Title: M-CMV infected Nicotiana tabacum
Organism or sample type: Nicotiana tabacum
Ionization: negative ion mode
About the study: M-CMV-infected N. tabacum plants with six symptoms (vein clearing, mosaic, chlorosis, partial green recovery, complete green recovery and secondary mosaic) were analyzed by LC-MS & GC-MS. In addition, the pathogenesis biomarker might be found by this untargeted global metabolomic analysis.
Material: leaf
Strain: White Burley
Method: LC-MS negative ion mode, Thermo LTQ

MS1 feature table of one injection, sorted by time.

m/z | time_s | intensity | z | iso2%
315.1 | 189 | 1.1e3 | - | -
300.3 | 189 | 8.3e2 | - | -
523.4 | 189 | 7.4e2 | - | -
556.1 | 189 | 7.1e2 | - | -
361.3 | 190 | 2.0e3 | - | -
425.2 | 190 | 1.5e3 | 1 | -
403.3 | 190 | 1.3e3 | - | -
464.9 | 190 | 9.1e2 | - | -
482.3 | 190 | 8.3e2 | - | -
631.1 | 190 | 8.2e2 | - | -
365.2 | 190 | 7.0e2 | - | -
777.2 | 190 | 3.6e3 | - | -
422.1 | 190 | 1.6e3 | - | -
756.2 | 190 | 1.4e3 | - | -
996.8 | 190 | 1.1e3 | - | -
774.0 | 190 | 1.1e3 | - | -
424.2 | 190 | 8.9e2 | - | -
393.3 | 190 | 8.0e2 | - | -
794.0 | 190 | 7.2e2 | - | -
684.3 | 191 | 6.4e3 | 1 | -
328.0 | 191 | 5.3e3 | - | -
325.9 | 191 | 5.3e3 | - | -
507.1 | 191 | 4.3e3 | - | -
754.1 | 191 | 3.7e3 | 1 | -
511.1 | 191 | 3.4e3 | 1 | -
768.2 | 191 | 3.2e3 | 1 | -
305.8 | 191 | 3.1e3 | - | -
289.8 | 191 | 2.8e3 | - | -
303.8 | 191 | 2.4e3 | - | -
770.2 | 191 | 2.3e3 | 1 | -
303.1 | 191 | 2.1e3 | - | -
521.3 | 191 | 2.1e3 | - | -
287.8 | 191 | 2.1e3 | - | -
327.3 | 191 | 2.1e3 | - | -
766.1 | 191 | 2.0e3 | 1 | -
753.2 | 191 | 2.0e3 | - | -
335.2 | 191 | 1.6e3 | - | -
277.9 | 191 | 1.5e3 | - | -
527.0 | 191 | 1.4e3 | - | -
750.2 | 191 | 1.4e3 | - | -
772.2 | 191 | 1.3e3 | - | -
291.0 | 191 | 1.2e3 | - | -
316.0 | 191 | 1.2e3 | - | -
998.0 | 191 | 1.2e3 | - | -
427.2 | 191 | 8.9e2 | - | -
419.3 | 191 | 8.2e2 | - | -
299.3 | 191 | 8.2e2 | - | -
778.9 | 191 | 3.4e3 | - | -
305.1 | 191 | 2.6e3 | - | -
752.3 | 191 | 1.5e3 | - | -
673.3 | 191 | 1.4e3 | 1 | -
776.2 | 191 | 1.3e3 | - | -
302.0 | 191 | 1.1e3 | - | -
630.2 | 191 | 9.8e2 | - | -
632.1 | 191 | 8.8e2 | - | -
583.2 | 191 | 7.2e2 | - | -
709.5 | 192 | 1.7e3 | - | -
913.0 | 192 | 1.2e3 | 1 | -
939.3 | 192 | 1.2e3 | - | -
805.5 | 192 | 1.1e3 | - | -
428.2 | 192 | 1.0e3 | - | -
734.4 | 192 | 9.0e2 | - | -
526.1 | 192 | 8.8e2 | - | -
625.1 | 192 | 7.9e2 | - | -
514.6 | 192 | 7.7e2 | - | -
456.9 | 192 | 2.9e3 | - | -
670.2 | 192 | 2.9e3 | - | -
723.3 | 192 | 2.3e3 | 1 | -
909.4 | 192 | 1.2e3 | 1 | -
412.1 | 192 | 7.7e2 | - | -
307.2 | 192 | 7.3e2 | - | -
226.1 | 193 | 3.9e3 | - | -
725.4 | 193 | 2.9e3 | 1 | 18
839.6 | 193 | 9.5e2 | - | -
486.5 | 193 | 8.0e2 | - | -
236.6 | 193 | 2.0e3 | - | -
686.4 | 193 | 1.7e3 | - | -
176.2 | 193 | 1.1e3 | - | -
404.7 | 193 | 8.6e2 | - | -
399.0 | 194 | 2.5e3 | 1 | -
765.2 | 194 | 1.4e3 | - | -
313.1 | 194 | 1.4e3 | - | -
357.4 | 194 | 1.3e3 | 1 | -
450.3 | 194 | 7.1e2 | - | -
467.3 | 194 | 3.3e3 | - | -
586.4 | 194 | 9.4e2 | - | -
617.2 | 194 | 8.5e2 | - | -
469.5 | 194 | 8.4e2 | - | -
265.1 | 194 | 7.4e2 | - | -
465.3 | 195 | 1.8e3 | - | -
983.4 | 195 | 1.2e3 | 1 | -
574.8 | 195 | 9.4e2 | - | -
598.1 | 195 | 4.2e3 | 1 | 13
571.2 | 195 | 3.0e3 | 1 | -
557.2 | 195 | 2.7e3 | 1 | 22
573.2 | 195 | 2.3e3 | 1 | -
855.3 | 195 | 1.8e3 | - | -
657.3 | 195 | 1.6e3 | - | -
693.4 | 195 | 1.6e3 | 1 | -
612.4 | 195 | 9.7e2 | - | -
556.5 | 195 | 9.2e2 | - | -
736.3 | 195 | 8.7e2 | - | -
982.9 | 195 | 8.5e2 | - | -
348.5 | 195 | 8.0e2 | - | -
721.5 | 195 | 7.6e2 | - | -
266.4 | 195 | 7.3e2 | - | -
413.2 | 196 | 4.4e3 | 1 | -
111.0 | 196 | 2.0e3 | - | -
86.2 | 196 | 1.7e3 | - | -
595.5 | 196 | 1.4e3 | - | -
720.5 | 196 | 8.7e2 | - | -
853.4 | 196 | 8.2e2 | - | -
676.3 | 196 | 7.4e2 | - | -
596.1 | 196 | 1.8e3 | - | -
585.2 | 196 | 8.3e2 | - | -
595.0 | 196 | 8.2e2 | - | -
220.9 | 196 | 7.8e2 | - | -
684.4 | 196 | 6.2e3 | 1 | -
670.3 | 196 | 5.4e3 | 1 | 15
451.3 | 196 | 4.1e3 | 1 | 12
871.5 | 196 | 2.2e3 | - | -
596.8 | 196 | 2.0e3 | - | -
373.2 | 196 | 1.6e3 | - | -
578.7 | 196 | 1.2e3 | - | -
382.2 | 196 | 1.1e3 | - | -
291.1 | 196 | 1.0e3 | - | -
836.1 | 196 | 8.3e2 | - | -
347.3 | 196 | 7.3e2 | - | -
618.6 | 196 | 7.0e2 | - | -
502.2 | 197 | 2.3e3 | - | -
730.4 | 197 | 2.2e3 | - | -
343.2 | 197 | 1.1e3 | - | -
258.5 | 197 | 8.1e2 | - | -
144.2 | 198 | 2.9e3 | - | -
192.3 | 198 | 1.2e3 | - | -
317.5 | 198 | 8.0e2 | - | -
475.2 | 198 | 5.3e3 | 1 | -
353.1 | 198 | 2.4e3 | 1 | 22
625.3 | 198 | 1.5e3 | 1 | -
356.9 | 198 | 1.0e3 | - | -
331.3 | 198 | 8.1e2 | - | -
562.5 | 198 | 7.4e2 | - | -
615.5 | 198 | 7.2e2 | - | -
339.2 | 198 | 7.1e2 | - | -
519.0 | 199 | 2.6e3 | 1 | -
563.7 | 199 | 1.8e3 | - | -
425.3 | 199 | 1.5e3 | - | -
578.1 | 199 | 1.4e3 | - | -
383.2 | 199 | 1.4e3 | - | -
504.3 | 199 | 1.0e3 | - | -
872.5 | 199 | 9.6e2 | 1 | -
503.2 | 199 | 9.2e2 | - | -
652.5 | 199 | 9.0e2 | 1 | -
448.8 | 199 | 8.6e2 | - | -
174.1 | 199 | 7.5e2 | - | -
381.2 | 199 | 4.0e3 | - | -
805.4 | 199 | 3.9e3 | 1 | 15
652.1 | 199 | 1.8e3 | 1 | -
279.2 | 199 | 1.7e3 | - | -
317.1 | 199 | 1.3e3 | - | -
563.0 | 199 | 1.2e3 | - | -
723.5 | 199 | 7.3e2 | - | -
681.1 | 200 | 2.5e3 | 1 | -
429.0 | 200 | 2.1e3 | - | -
836.8 | 200 | 1.3e3 | - | -
400.8 | 200 | 9.6e2 | - | -
330.3 | 200 | 8.7e2 | - | -
258.9 | 200 | 8.1e2 | - | -
493.4 | 200 | 7.3e2 | - | -
405.1 | 200 | 7.3e2 | - | -
470.2 | 200 | 7.2e2 | - | -
930.4 | 200 | 7.2e2 | - | -
498.2 | 200 | 7.0e2 | - | -
837.4 | 200 | 3.5e3 | 1 | 23
429.2 | 200 | 1.9e3 | - | -
540.2 | 200 | 8.0e2 | - | -
401.3 | 201 | 2.0e3 | - | -
717.3 | 201 | 1.5e3 | - | -
437.0 | 201 | 8.9e2 | - | -
379.4 | 201 | 7.6e2 | - | -
481.2 | 201 | 2.7e3 | - | -
686.4 | 201 | 1.7e3 | - | -
267.0 | 201 | 1.1e3 | - | -
720.6 | 201 | 8.5e2 | - | -
479.4 | 201 | 7.3e2 | - | -
698.3 | 202 | 2.8e3 | 1 | -
465.2 | 202 | 2.5e3 | 1 | -
111.0 | 202 | 1.5e3 | - | -
441.5 | 202 | 1.2e3 | - | -
618.5 | 202 | 1.0e3 | 1 | -
605.0 | 202 | 8.8e2 | - | -
350.6 | 202 | 8.4e2 | - | -
938.5 | 202 | 7.2e2 | - | -
577.6 | 202 | 5.0e3 | 1 | 16
449.3 | 202 | 2.0e3 | - | -
215.0 | 202 | 2.0e3 | - | -
322.2 | 202 | 1.1e3 | - | -
520.4 | 202 | 1.0e3 | - | -
330.9 | 202 | 9.1e2 | - | -
581.5 | 202 | 8.4e2 | - | -
380.5 | 202 | 7.0e2 | - | -
417.3 | 203 | 2.1e3 | - | -
387.3 | 203 | 1.6e3 | - | -
418.4 | 203 | 1.0e3 | - | -
235.1 | 203 | 9.7e2 | - | -
272.4 | 203 | 8.7e2 | - | -
523.0 | 203 | 8.2e2 | - | -
385.2 | 203 | 2.3e3 | 1 | -
359.2 | 203 | 8.4e2 | - | -
466.8 | 203 | 8.4e2 | - | -
314.3 | 203 | 8.1e2 | - | -
507.4 | 203 | 7.9e2 | - | -
197.0 | 204 | 1.9e3 | - | -
439.4 | 204 | 1.3e3 | - | -
224.3 | 204 | 9.4e2 | - | -
270.2 | 204 | 9.4e2 | - | -
265.2 | 204 | 9.3e2 | - | -
509.5 | 204 | 8.6e2 | - | -
687.5 | 204 | 7.6e2 | - | -
953.4 | 204 | 7.0e2 | - | -
431.1 | 204 | 5.2e3 | 1 | -
222.9 | 204 | 3.9e3 | - | -
258.9 | 204 | 1.1e3 | - | -
264.3 | 204 | 1.1e3 | - | -
381.3 | 204 | 8.4e2 | - | -
440.4 | 204 | 8.3e2 | - | -
250.3 | 205 | 2.4e3 | - | -
685.3 | 205 | 2.3e3 | - | -
178.2 | 205 | 1.6e3 | - | -
825.4 | 205 | 1.5e3 | 1 | -
240.0 | 205 | 1.5e3 | - | -
353.0 | 205 | 9.0e2 | - | -
577.2 | 205 | 8.4e2 | - | -
496.5 | 205 | 7.7e2 | - | -
220.2 | 206 | 9.7e2 | - | -
345.2 | 206 | 8.4e2 | - | -
819.3 | 206 | 2.3e3 | 1 | -
204.3 | 206 | 1.0e3 | - | -
344.4 | 206 | 9.7e2 | - | -
328.2 | 206 | 7.9e2 | - | -
883.4 | 206 | 7.6e2 | - | -
518.8 | 206 | 7.5e2 | - | -
488.4 | 207 | 3.0e3 | 1 | -
111.2 | 207 | 2.0e3 | - | -
569.3 | 207 | 1.8e3 | 1 | 26
684.5 | 207 | 1.1e3 | - | -
263.1 | 207 | 8.5e2 | - | -
983.5 | 207 | 8.4e2 | - | -
252.7 | 207 | 8.0e2 | - | -
648.3 | 207 | 7.3e2 | 1 | -
619.1 | 207 | 1.8e3 | - | -
245.0 | 208 | 5.3e3 | - | -
243.1 | 208 | 4.5e3 | - | -
532.6 | 208 | 2.8e3 | - | -
307.3 | 208 | 1.6e3 | - | -
709.5 | 208 | 1.5e3 | - | -
329.1 | 208 | 9.6e2 | - | -
598.0 | 208 | 7.9e2 | - | -
816.3 | 208 | 7.9e2 | - | -
629.8 | 208 | 7.6e2 | - | -
722.2 | 208 | 7.1e2 | - | -
814.3 | 208 | 3.7e3 | - | -
911.1 | 208 | 3.0e3 | 1 | 28
836.7 | 208 | 2.7e3 | - | -
385.2 | 208 | 1.7e3 | - | -
249.2 | 208 | 1.5e3 | - | -
479.2 | 208 | 1.1e3 | - | -
493.2 | 208 | 1.1e3 | - | -
495.2 | 208 | 1.0e3 | - | -
852.6 | 208 | 1.0e3 | - | -
859.1 | 208 | 8.5e2 | - | -
622.6 | 208 | 7.7e2 | - | -
221.0 | 209 | 4.9e3 | - | -
477.0 | 209 | 3.4e3 | 1 | -
343.3 | 209 | 3.1e3 | - | -
387.3 | 209 | 2.8e3 | 1 | 28
775.4 | 209 | 2.7e3 | - | -
518.1 | 209 | 2.1e3 | - | -
463.3 | 209 | 1.7e3 | - | -
825.3 | 209 | 1.6e3 | 1 | -
317.4 | 209 | 1.3e3 | - | -
402.2 | 209 | 1.3e3 | - | -
404.2 | 209 | 1.2e3 | - | -
491.3 | 209 | 1.2e3 | - | -
954.2 | 209 | 1.1e3 | 1 | -
369.2 | 209 | 8.9e2 | - | -
555.2 | 209 | 7.8e2 | - | -
399.3 | 209 | 1.0e3 | - | -
501.0 | 209 | 9.1e2 | - | -
447.3 | 209 | 8.3e2 | - | -
605.1 | 209 | 7.5e2 | - | -
519.1 | 210 | 5.5e3 | 1 | -
501.9 | 210 | 3.0e3 | - | -
521.3 | 210 | 1.9e3 | 1 | 28
252.1 | 210 | 1.7e3 | - | -
417.4 | 210 | 1.7e3 | - | -
353.2 | 210 | 1.4e3 | - | -
803.6 | 210 | 1.4e3 | - | -
550.4 | 210 | 1.2e3 | - | -
401.4 | 210 | 8.4e2 | - | -
461.3 | 210 | 7.1e2 | - | -
142.2 | 210 | 6.6e3 | - | -
578.4 | 210 | 4.9e3 | 1 | 9
355.0 | 210 | 4.6e3 | 1 | -
516.5 | 210 | 4.3e3 | - | -
560.6 | 210 | 2.3e3 | - | -
577.5 | 210 | 2.1e3 | - | -
425.0 | 210 | 1.6e3 | 1 | -
576.6 | 210 | 1.4e3 | - | -
514.4 | 210 | 1.3e3 | - | -
525.4 | 210 | 1.1e3 | - | -
749.6 | 210 | 9.2e2 | - | -
337.3 | 210 | 8.2e2 | - | -
350.9 | 210 | 7.6e2 | - | -
517.4 | 211 | 3.6e3 | - | -
305.2 | 211 | 1.4e3 | 1 | -
657.1 | 211 | 9.0e2 | - | -
853.5 | 211 | 8.7e2 | 1 | -
602.3 | 211 | 8.4e2 | - | -
549.3 | 211 | 1.8e3 | - | -
192.2 | 211 | 1.2e3 | - | -
608.7 | 211 | 9.1e2 | - | -
603.1 | 212 | 1.2e3 | - | -
472.8 | 212 | 7.0e2 | - | -
505.4 | 212 | 2.4e3 | 1 | -
456.4 | 212 | 1.5e3 | - | -
190.9 | 212 | 1.4e3 | - | -
220.3 | 212 | 1.0e3 | - | -
669.4 | 212 | 9.2e2 | - | -
365.3 | 212 | 8.8e2 | - | -
647.2 | 213 | 1.4e3 | 1 | -
160.1 | 213 | 1.1e3 | - | -
615.6 | 213 | 8.3e2 | - | -
330.3 | 213 | 7.3e2 | - | -
449.3 | 213 | 2.7e3 | - | -
884.5 | 213 | 2.6e3 | - | -
885.5 | 213 | 2.5e3 | - | -
154.1 | 213 | 2.5e3 | - | -
442.3 | 213 | 2.2e3 | - | -
486.4 | 213 | 1.7e3 | 1 | -
457.0 | 213 | 1.3e3 | - | -
328.2 | 213 | 9.3e2 | - | -
345.3 | 213 | 9.3e2 | - | -
646.4 | 213 | 9.2e2 | - | -
313.2 | 213 | 8.1e2 | - | -
220.9 | 214 | 2.6e3 | - | -
515.4 | 214 | 9.4e2 | - | -
427.1 | 214 | 9.3e2 | - | -
335.0 | 214 | 9.1e2 | - | -
701.7 | 214 | 9.1e2 | - | -
258.7 | 214 | 9.2e2 | - | -
684.3 | 215 | 2.3e3 | - | -
411.1 | 215 | 1.4e3 | - | -
314.3 | 215 | 1.2e3 | - | -
538.7 | 215 | 7.9e2 | - | -
534.1 | 215 | 7.1e2 | - | -
435.3 | 215 | 1.6e3 | - | -
369.2 | 215 | 1.4e3 | - | -
509.4 | 215 | 1.3e3 | - | -
372.9 | 215 | 1.1e3 | - | -
266.5 | 215 | 9.4e2 | - | -
518.8 | 216 | 4.0e3 | - | -
623.4 | 216 | 3.8e3 | 1 | -
286.1 | 216 | 1.1e3 | - | -
696.2 | 216 | 8.4e2 | - | -
654.1 | 216 | 8.2e2 | - | -
512.6 | 216 | 7.3e2 | - | -
652.2 | 216 | 2.5e3 | 1 | -
507.4 | 216 | 2.4e3 | 1 | -
851.4 | 216 | 1.3e3 | - | -
607.6 | 216 | 1.1e3 | - | -
584.6 | 216 | 9.8e2 | - | -
572.9 | 216 | 8.3e2 | - | -
535.2 | 217 | 3.3e3 | 1 | -
467.3 | 217 | 1.8e3 | - | -
329.1 | 217 | 8.3e2 | - | -
323.2 | 217 | 8.2e2 | - | -
835.4 | 217 | 6.4e3 | 1 | -
983.3 | 217 | 5.2e3 | 1 | 22
239.1 | 217 | 4.2e3 | - | -
608.5 | 217 | 1.3e3 | 1 | -
523.2 | 217 | 1.1e3 | - | -
356.9 | 217 | 9.1e2 | - | -
451.4 | 218 | 2.3e3 | - | -
938.1 | 218 | 1.8e3 | - | -
373.2 | 218 | 1.1e3 | - | -
272.8 | 218 | 1.1e3 | - | -
663.0 | 218 | 9.1e2 | - | -
566.1 | 218 | 7.1e2 | - | -
864.7 | 218 | 9.4e2 | - | -
312.6 | 218 | 9.0e2 | - | -
132.3 | 218 | 4.1e3 | - | -
206.3 | 218 | 1.5e3 | - | -
590.7 | 218 | 7.4e2 | - | -
479.2 | 219 | 1.8e3 | - | -
541.2 | 219 | 1.5e3 | - | -
296.7 | 219 | 1.3e3 | - | -
372.4 | 219 | 7.7e2 | - | -
563.0 | 219 | 7.5e2 | - | -
587.4 | 219 | 7.1e2 | - | -
